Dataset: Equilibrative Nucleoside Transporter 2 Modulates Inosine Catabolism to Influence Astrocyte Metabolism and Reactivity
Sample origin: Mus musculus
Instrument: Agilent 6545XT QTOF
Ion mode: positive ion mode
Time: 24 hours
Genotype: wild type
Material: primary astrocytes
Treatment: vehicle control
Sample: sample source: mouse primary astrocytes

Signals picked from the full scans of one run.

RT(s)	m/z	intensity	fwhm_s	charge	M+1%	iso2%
423	200.094	3.1e2	14	-	-	-
423	125.071	3.9e2	10	-	-	-
424	142.142	4.6e2	94	-	-	-
424	205.035	2.8e2	3	-	-	-
424	132.077	4.1e2	6	-	-	-
424	725.004	3.8e2	5	3	122	-
425	113.115	3.1e2	4	-	-	-
426	105.954	4.0e2	21	-	-	-
426	429.239	2.9e2	11	-	-	-
427	115.076	4.1e2	20	-	-	-
427	158.118	4.7e2	6	-	-	-
428	239.114	4.9e2	11	-	-	-
428	109.064	4.6e2	7	-	-	-
428	127.075	4.5e2	169	-	-	-
428	790.066	4.1e2	11	-	-	-
429	789.973	3.1e2	8	-	-	-
430	299.190	4.5e2	10	-	-	-
430	137.097	3.3e2	15	-	-	-
430	391.284	3.4e2	5	-	-	-
430	143.117	3.1e2	5	-	-	-
431	140.126	2.7e2	3	-	-	-
432	427.377	2.7e2	12	-	-	-
432	124.076	3.7e2	11	-	-	-
432	195.138	3.6e2	25	-	-	-
433	119.087	4.1e2	62	-	-	-
433	726.651	6.6e2	4	-	-	-
433	726.508	5.5e2	4	-	-	-
433	370.252	5.1e2	10	-	-	-
433	210.196	3.2e2	3	-	-	-
433	205.035	2.5e2	4	-	-	-
434	726.366	7.4e2	4	-	-	-
434	195.122	3.7e2	16	-	-	-
434	198.197	9.6e2	107	-	-	-
434	847.258	4.1e2	3	-	-	-
434	165.054	2.4e2	3	-	-	-
435	96.080	8.8e2	192	-	-	-
436	232.165	3.4e2	4	-	-	-
438	125.071	3.6e2	10	-	-	-
439	281.048	3.4e2	7	-	-	-
439	139.095	3.0e2	7	-	-	-
441	183.102	3.8e2	6	-	-	-
441	90.110	3.6e2	12	-	-	-
441	121.040	2.6e2	4	-	-	-
441	429.240	2.7e2	5	-	-	-
442	250.987	4.4e2	68	-	-	-
442	84.045	2.8e2	9	-	-	-
442	299.207	3.3e2	5	-	-	-
442	85.065	3.1e2	5	-	-	-
443	107.086	3.4e2	7	-	-	-
443	105.954	2.9e2	4	-	-	-
443	124.086	2.7e2	3	-	-	-
444	73.085	4.8e2	46	-	-	-
444	140.126	3.8e2	4	-	-	-
444	427.377	2.6e2	3	-	-	-
444	125.071	3.5e2	13	-	-	-
445	205.035	3.1e2	6	-	-	-
446	617.696	3.7e2	4	-	-	-
447	617.949	1.3e3	4	-	-	-
447	618.075	9.8e2	4	-	-	-
447	706.656	4.5e2	3	-	-	-
447	618.450	3.2e2	3	-	-	-
447	823.594	1.3e3	4	2	51	-
447	705.940	1.1e3	4	-	-	-
447	617.824	9.9e2	3	2	55	-
447	706.368	9.5e2	5	-	-	-
447	618.198	9.5e2	4	-	-	-
447	823.929	9.1e2	3	-	-	-
447	988.111	8.7e2	4	-	-	-
447	706.511	7.0e2	3	-	-	-
447	988.511	5.1e2	3	-	-	-
447	251.982	3.4e2	19	-	-	-
447	988.715	3.2e2	4	-	-	-
447	337.141	2.6e2	4	-	-	-
448	988.312	9.9e2	3	-	-	-
448	823.428	9.8e2	4	3	118	-
448	987.910	7.0e2	3	-	-	-
448	705.795	5.1e2	3	-	-	-
448	154.086	3.2e2	7	-	-	-
448	111.080	5.3e2	31	-	-	-
448	99.044	4.8e2	58	-	-	-
448	823.260	3.5e2	2	-	-	-
448	143.117	2.8e2	4	-	-	-
449	84.045	2.7e2	3	-	-	-
449	172.181	3.2e2	4	-	-	-
449	427.376	2.7e2	4	-	-	-
450	112.076	4.2e2	62	-	-	-
450	447.344	2.7e2	2	-	-	-
450	124.086	2.4e2	3	-	-	-
450	107.086	3.1e2	9	-	-	-
450	437.302	2.9e2	5	-	-	-
450	105.954	2.9e2	3	-	-	-
451	111.044	3.4e2	9	-	-	-
451	413.266	2.7e2	3	-	-	-
451	165.054	2.6e2	5	-	-	-
451	108.044	3.9e2	4	-	-	-
452	119.087	3.5e2	14	-	-	-
452	132.076	2.6e2	4	-	-	-
452	115.076	4.3e2	38	-	-	-
452	200.094	3.1e2	6	-	-	-
454	183.102	3.6e2	15	-	-	-
454	304.899	2.7e2	6	-	-	-
455	124.076	5.1e2	49	-	-	-
455	182.081	3.6e2	31	-	-	-
456	483.273	4.9e2	12	-	-	-
456	84.045	3.6e2	2	-	-	-
456	727.223	3.5e2	3	-	-	-
456	337.142	3.3e2	8	-	-	-
457	716.218	6.8e2	4	-	-	-
457	718.643	6.3e2	2	-	-	-
457	715.646	5.0e2	3	-	-	-
457	626.815	4.9e2	4	-	-	-
457	747.211	4.8e2	2	-	-	-
457	375.098	3.5e2	64	-	-	-
457	138.951	3.4e2	6	-	-	-
457	108.080	2.9e2	3	-	-	-
457	623.942	1.3e3	4	2	50	-
457	1001.497	1.3e3	3	1	82	-
457	720.932	1.1e3	4	-	-	-
457	721.360	9.7e2	4	-	-	-
457	841.085	9.6e2	3	3	81	-
457	834.413	9.0e2	2	1	62	-
457	1001.697	9.0e2	3	1	84	-
457	735.928	8.2e2	3	-	-	-
457	724.790	7.9e2	4	-	-	-
457	832.419	7.9e2	3	-	-	-
457	736.213	7.7e2	3	-	-	-
457	713.648	7.6e2	5	-	-	-
457	721.503	7.5e2	2	-	-	-
457	715.789	6.8e2	2	-	-	-
457	1009.298	6.6e2	2	-	-	-
457	1005.694	6.5e2	3	-	-	-
457	1005.896	6.0e2	2	-	-	-
457	716.361	6.0e2	4	-	-	-
457	716.073	5.7e2	4	-	-	-
457	1005.291	5.7e2	2	-	-	-
457	844.748	5.6e2	3	3	98	-
457	1241.125	5.3e2	2	-	-	-
457	735.641	5.2e2	3	-	-	-
457	715.930	5.0e2	5	-	-	-
457	1030.495	5.0e2	2	-	-	-
457	624.568	4.7e2	2	-	-	-
457	838.413	4.6e2	3	-	-	-
457	205.035	4.3e2	12	-	-	-
457	1013.899	4.1e2	2	-	-	-
457	626.940	3.9e2	3	-	-	-
457	858.080	3.9e2	2	3	247	-
457	727.081	3.5e2	2	-	-	-
457	724.216	3.4e2	2	-	-	-
457	871.579	3.3e2	2	-	-	-
457	391.284	3.2e2	21	-	-	-
457	1029.492	3.2e2	2	-	-	-
457	844.581	3.1e2	2	-	-	-
457	1013.099	2.8e2	3	-	-	-
458	721.074	1.4e3	3	-	-	-
458	721.218	1.3e3	4	-	-	-
458	1001.095	1.3e3	4	1	70	-
458	624.317	1.3e3	4	-	-	-
458	1241.376	1.3e3	3	2	140	-
458	1001.296	1.2e3	3	1	98	-
458	1000.895	1.1e3	3	1	75	45
458	736.071	9.8e2	3	-	-	-
458	621.945	8.6e2	3	-	-	-
458	831.419	8.5e2	3	-	-	-
458	840.916	7.9e2	3	3	113	-
458	715.500	7.8e2	3	-	-	-
458	858.247	7.7e2	3	3	153	-
458	715.213	7.6e2	3	-	-	-
458	735.785	7.5e2	2	-	-	-
458	1030.093	7.3e2	3	-	-	-
458	712.788	7.3e2	4	-	-	-
458	1005.494	6.8e2	3	-	-	-
458	845.251	6.4e2	2	3	90	-
458	1014.300	6.3e2	2	-	-	-
458	724.933	6.3e2	3	-	-	-
458	1029.894	6.3e2	3	-	-	-
458	623.815	5.6e2	3	-	-	-
458	1014.098	5.6e2	2	-	-	-
458	1013.697	5.6e2	3	1	64	-
458	725.076	5.5e2	2	-	-	-
458	1014.499	5.4e2	3	-	-	-
458	1029.694	5.3e2	3	-	-	-
458	862.581	5.1e2	2	-	-	-
458	736.357	5.1e2	2	-	-	-
458	834.749	5.0e2	2	3	78	-
458	1030.294	5.0e2	3	-	-	-
458	834.247	4.9e2	3	3	126	-
458	724.505	4.8e2	5	-	-	-
458	1013.296	4.7e2	3	-	-	-
458	838.251	4.7e2	3	-	-	-
458	1247.119	4.6e2	2	-	-	-
458	1013.496	4.5e2	3	-	-	-
458	724.647	4.5e2	3	-	-	-
458	721.647	4.4e2	3	-	-	-
458	1009.098	4.4e2	2	-	-	-
458	716.645	4.4e2	3	-	-	-
458	739.644	4.3e2	2	-	-	-
458	730.936	4.1e2	2	-	-	-
458	862.748	4.0e2	2	-	-	-
458	1009.496	3.4e2	2	-	-	-
458	715.357	7.2e2	3	-	-	-
